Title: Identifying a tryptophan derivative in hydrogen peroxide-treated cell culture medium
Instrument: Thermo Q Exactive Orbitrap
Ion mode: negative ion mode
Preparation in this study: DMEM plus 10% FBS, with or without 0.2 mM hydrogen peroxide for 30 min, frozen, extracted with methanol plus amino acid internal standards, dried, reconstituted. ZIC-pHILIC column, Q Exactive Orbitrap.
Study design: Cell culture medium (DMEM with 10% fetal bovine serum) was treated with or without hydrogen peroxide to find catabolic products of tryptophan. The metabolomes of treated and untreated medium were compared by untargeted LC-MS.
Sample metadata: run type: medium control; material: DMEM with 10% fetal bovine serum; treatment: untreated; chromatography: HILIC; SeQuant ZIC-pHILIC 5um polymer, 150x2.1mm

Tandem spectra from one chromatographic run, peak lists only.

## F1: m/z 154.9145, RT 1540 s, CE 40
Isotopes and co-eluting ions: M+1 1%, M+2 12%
	72.969 / 1.000
	59.984 / 0.574
	136.847 / 0.355

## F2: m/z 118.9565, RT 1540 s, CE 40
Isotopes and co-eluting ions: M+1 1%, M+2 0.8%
	60.992 / 1.000
	100.568 / 0.579
	88.362 / 0.490
	69.329 / 0.457
	115.441 / 0.454
	70.702 / 0.437
	114.563 / 0.436

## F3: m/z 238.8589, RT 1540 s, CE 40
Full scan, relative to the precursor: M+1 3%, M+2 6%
	197.101 / 1.000
	141.021 / 0.979
	133.884 / 0.975
	186.998 / 0.857
	123.135 / 0.798

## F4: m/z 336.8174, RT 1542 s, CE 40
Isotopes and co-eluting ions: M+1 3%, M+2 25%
	216.817 / 1.000
	226.273 / 0.148
	261.314 / 0.115
	73.094 / 0.112
	65.936 / 0.109

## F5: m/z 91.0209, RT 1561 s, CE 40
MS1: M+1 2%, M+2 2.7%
	74.990 / 1.000
	59.966 / 0.183
	91.021 / 0.141
	75.961 / 0.110

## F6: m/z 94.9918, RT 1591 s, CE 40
	76.969 / 1.000
	94.992 / 0.333
	88.388 / 0.022
	89.637 / 0.020

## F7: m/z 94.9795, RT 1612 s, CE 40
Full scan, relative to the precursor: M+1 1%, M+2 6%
	76.969 / 1.000
	94.980 / 0.452
	58.971 / 0.027

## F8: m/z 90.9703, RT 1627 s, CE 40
	74.990 / 1.000
	59.966 / 0.200
	62.679 / 0.181
	51.308 / 0.166
	65.678 / 0.158
	58.878 / 0.151
	53.650 / 0.142

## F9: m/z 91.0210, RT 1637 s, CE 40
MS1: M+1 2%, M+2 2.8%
	74.990 / 1.000
	59.966 / 0.161
	70.035 / 0.063

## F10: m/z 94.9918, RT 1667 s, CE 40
	76.969 / 1.000
	94.992 / 0.367
	58.971 / 0.039

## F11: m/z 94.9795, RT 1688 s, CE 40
	76.969 / 1.000
	94.980 / 0.434
	58.971 / 0.042

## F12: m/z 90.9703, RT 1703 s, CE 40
	74.990 / 1.000
	75.961 / 0.190
	79.015 / 0.186

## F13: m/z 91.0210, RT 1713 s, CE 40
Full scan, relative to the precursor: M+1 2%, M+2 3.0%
	74.990 / 1.000
	59.966 / 0.200
	91.021 / 0.079

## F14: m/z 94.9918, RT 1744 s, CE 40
	76.969 / 1.000
	94.992 / 0.379
	58.971 / 0.035

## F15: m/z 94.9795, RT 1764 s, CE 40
	76.969 / 1.000
	94.980 / 0.521
	58.971 / 0.038
	70.909 / 0.023

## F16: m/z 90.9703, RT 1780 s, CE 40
	74.989 / 1.000
	90.970 / 0.193
	55.467 / 0.151

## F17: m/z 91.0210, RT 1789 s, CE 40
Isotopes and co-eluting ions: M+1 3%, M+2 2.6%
	74.990 / 1.000
	59.966 / 0.212
	75.961 / 0.123
	91.022 / 0.067

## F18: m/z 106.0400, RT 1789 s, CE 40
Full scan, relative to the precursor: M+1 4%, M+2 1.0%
	106.040 / 1.000
	87.919 / 0.631
	77.348 / 0.613
